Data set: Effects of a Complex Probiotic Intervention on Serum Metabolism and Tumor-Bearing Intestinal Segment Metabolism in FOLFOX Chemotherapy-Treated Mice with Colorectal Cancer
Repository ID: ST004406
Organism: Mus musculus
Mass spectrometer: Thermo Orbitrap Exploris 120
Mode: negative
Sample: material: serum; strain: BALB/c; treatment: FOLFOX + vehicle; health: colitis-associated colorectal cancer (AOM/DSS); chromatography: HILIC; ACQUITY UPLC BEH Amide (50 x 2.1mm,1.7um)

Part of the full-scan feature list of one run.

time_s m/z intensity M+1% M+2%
275 131.035 6.0e4 - -
275 218.006 3.9e4 - -
275 309.855 3.8e4 - -
275 165.040 3.5e4 - -
275 673.704 3.2e4 75 -
275 807.315 3.0e4 90 -
275 185.118 2.7e4 - -
275 177.040 2.7e4 - -
275 203.022 2.7e4 - -
275 170.990 2.5e4 - -
275 263.952 2.5e4 - -
275 89.991 4.4e4 - -
275 299.005 3.5e4 - -
275 1089.025 2.9e4 - -
275 870.919 2.9e4 - -
275 345.014 2.5e4 - -
276 896.901 3.2e5 82 -
276 899.876 1.1e5 78 -
276 846.378 6.1e4 91 -
276 536.547 6.1e4 - -
276 87.008 5.1e4 - -
276 221.154 4.2e4 - -
276 163.024 4.0e4 - -
276 907.890 3.4e4 62 -
276 99.008 3.2e4 - -
276 112.040 3.1e4 - -
276 834.289 2.9e4 82 -
276 597.598 2.7e4 150 -
276 111.000 2.4e4 - -
277 804.320 1.3e6 79 -
277 536.212 1.3e5 - -
277 815.813 9.3e4 70 -
277 239.016 5.7e4 - -
277 274.989 3.4e4 - -
277 302.146 3.0e4 - -
277 171.066 2.5e4 - -
277 874.373 2.4e4 - -
278 312.855 5.7e4 - -
278 882.872 5.1e4 73 -
278 242.079 4.4e4 - -
